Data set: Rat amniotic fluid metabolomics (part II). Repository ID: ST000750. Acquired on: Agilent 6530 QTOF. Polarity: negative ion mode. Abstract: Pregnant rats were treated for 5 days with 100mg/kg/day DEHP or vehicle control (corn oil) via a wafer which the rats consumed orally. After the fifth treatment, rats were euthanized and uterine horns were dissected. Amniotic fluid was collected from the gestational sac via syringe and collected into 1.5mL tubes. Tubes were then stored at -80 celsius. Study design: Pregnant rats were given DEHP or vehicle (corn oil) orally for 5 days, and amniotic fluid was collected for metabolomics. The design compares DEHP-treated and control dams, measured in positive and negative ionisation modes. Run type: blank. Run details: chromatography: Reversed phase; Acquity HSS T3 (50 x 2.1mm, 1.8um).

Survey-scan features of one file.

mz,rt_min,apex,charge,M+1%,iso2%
800.546,24.08,3.5e4,-,-,-
850.561,24.09,4.7e4,1,52,15
750.533,24.09,1.7e4,1,42,12
339.326,24.10,1.4e4,1,24,-
491.360,24.10,1.2e4,1,37,18
568.495,24.10,1.2e4,1,37,-
788.545,24.11,1.8e4,1,47,-
738.509,24.13,2.4e4,1,47,15
826.562,24.14,1.3e5,1,46,13
894.547,24.14,1.3e4,1,51,19
773.582,24.16,7.4e4,1,44,13
365.343,24.18,1.8e4,1,26,-
776.547,24.21,7.4e4,1,45,12
144.923,24.21,1.6e4,1,18,-
217.952,24.21,1.3e4,-,-,-
749.580,24.23,2.3e4,1,49,12
762.511,24.25,2.0e5,1,47,12
850.563,24.26,2.1e5,1,51,15
840.532,24.26,1.4e4,1,52,46
918.548,24.26,1.3e4,1,56,18
720.498,24.27,2.8e4,1,48,14
826.564,24.31,3.4e5,1,48,14
816.534,24.31,1.5e4,1,49,45
738.511,24.32,2.7e5,1,45,11
714.509,24.37,2.1e5,1,43,11
802.563,24.39,4.5e5,1,46,13
582.511,24.39,6.4e4,1,38,8
788.524,24.39,3.5e4,1,48,13
722.513,24.39,1.2e4,1,49,13
746.514,24.39,4.0e4,1,48,-
792.533,24.41,1.7e4,1,48,46
764.524,24.44,1.1e5,1,46,13
852.577,24.45,1.2e5,1,51,14
896.562,24.53,1.1e4,1,58,18
746.515,24.54,6.9e5,1,47,13
100.934,24.54,9.7e4,1,12,6
421.227,24.54,4.4e4,1,24,8
144.923,24.54,3.4e4,-,-,-
325.184,24.54,3.1e4,1,22,-
473.400,24.54,2.5e4,1,34,7
814.506,24.54,1.1e4,1,50,-
740.525,24.55,2.9e5,1,45,11
608.526,24.55,4.2e4,1,42,9
818.549,24.55,1.8e4,1,48,45
798.609,24.55,1.1e4,1,53,-
828.578,24.56,3.7e5,1,50,14
112.986,24.56,6.4e4,1,3,1
734.513,24.56,1.7e4,1,48,25
775.597,24.57,6.7e4,1,52,-
764.525,24.58,2.7e5,1,49,13
810.566,24.59,3.6e4,1,52,14
853.580,24.59,2.8e4,-,-,-
870.445,24.59,1.3e4,1,52,54
722.515,24.59,2.0e6,1,48,13
584.526,24.59,1.5e4,1,42,11
752.524,24.60,1.1e4,1,51,-
514.276,24.61,4.1e4,1,43,12
840.569,24.64,1.1e4,1,48,-
772.530,24.64,6.4e4,1,50,13
698.514,24.66,6.5e4,1,42,11
778.561,24.66,3.6e4,1,44,13
786.567,24.66,2.8e4,1,47,14
816.575,24.69,2.8e4,1,50,19
854.591,24.72,3.0e4,1,52,18
217.952,24.72,1.2e4,1,20,-
836.581,24.73,1.1e4,1,56,17
812.582,24.74,4.0e4,1,52,14
801.613,24.74,1.9e4,-,-,-
802.607,24.74,1.1e4,-,-,-
748.531,24.76,3.7e5,1,47,12
716.524,24.79,7.1e4,1,44,10
766.540,24.79,1.5e4,1,49,-
804.578,24.80,3.3e5,1,48,13
724.530,24.80,1.1e5,1,44,11
794.548,24.81,1.8e4,1,45,42
736.529,24.83,2.2e4,1,43,13
872.563,24.84,1.3e4,1,55,17
659.490,24.84,1.2e4,1,43,11
790.541,24.87,7.8e4,1,48,16
774.544,24.87,1.2e4,1,55,-
751.547,24.87,1.2e4,1,26,8
838.598,24.88,3.0e4,1,51,16
878.593,24.89,6.5e4,1,53,18
217.952,24.90,1.2e4,1,20,9
736.529,24.95,2.1e4,1,47,16
844.564,24.96,1.2e4,1,50,45
766.541,24.97,4.4e5,1,46,12
854.594,24.97,2.1e5,1,52,14
742.542,25.03,3.8e5,1,46,12
830.595,25.04,3.3e5,1,50,13
750.545,25.04,1.6e4,1,54,14
820.565,25.07,1.7e4,1,51,47
635.490,25.08,1.9e4,1,46,12
610.542,25.08,1.3e4,1,43,11
792.556,25.09,1.5e4,1,47,23
898.580,25.09,1.5e4,1,50,16
173.927,25.10,1.3e4,-,-,-
129.936,25.10,1.1e4,-,-,-
880.608,25.13,2.5e4,1,54,19
217.952,25.14,1.5e4,-,-,-
700.527,25.14,1.3e4,1,43,11
818.592,25.18,1.1e4,1,48,-
774.545,25.22,2.6e4,1,50,-
675.476,25.24,1.4e4,1,51,44
790.596,25.28,1.1e4,1,48,-
924.594,25.29,1.4e4,1,57,-
768.555,25.29,1.3e4,1,52,16
856.609,25.30,1.3e5,1,49,17
661.506,25.33,2.7e4,1,46,12
750.547,25.34,2.3e5,1,48,13
651.477,25.36,2.3e4,1,44,42
803.629,25.38,2.9e4,1,51,16
726.545,25.42,2.7e4,1,46,13
806.594,25.42,1.1e4,1,44,12
601.460,25.46,1.2e4,1,39,42
840.613,25.54,2.3e4,1,51,15
829.644,25.57,5.7e4,1,53,16
744.555,25.59,1.4e4,1,49,13
832.609,25.61,1.0e5,1,46,13
982.991,25.61,2.0e4,1,20,-
900.596,25.61,1.4e4,1,53,19
173.930,25.61,1.3e4,-,-,-
855.662,25.69,8.5e4,1,54,15
923.649,25.70,1.4e4,1,54,19
627.477,25.77,3.2e4,1,40,39
982.992,25.85,3.4e4,1,21,5
817.645,25.85,1.3e4,1,48,17
858.624,25.86,1.3e4,1,50,19
955.972,25.87,1.2e4,1,21,-
119.036,25.88,2.5e4,-,-,-
843.659,25.94,1.4e4,-,-,-
966.001,26.01,1.8e4,1,21,-
653.492,26.02,4.0e4,1,44,43
663.521,26.02,1.3e4,1,46,12
843.660,26.10,2.4e4,1,59,20
831.660,26.34,3.2e4,1,54,15
750.535,26.36,1.5e4,1,56,21
654.560,26.36,1.4e4,1,45,43
857.677,26.45,7.6e4,1,52,15
847.647,26.45,1.1e4,1,57,46
925.663,26.47,1.5e4,1,55,20
680.576,26.50,1.7e4,1,48,40
776.550,26.50,1.5e4,1,60,21
629.493,26.55,3.0e4,1,43,41
857.677,26.71,3.8e4,1,52,16
655.508,26.87,2.6e4,1,42,41
982.992,27.13,1.7e4,1,20,4
778.566,27.52,1.2e4,1,57,20
859.692,27.75,1.1e4,1,55,-
778.566,27.86,1.8e4,1,61,23
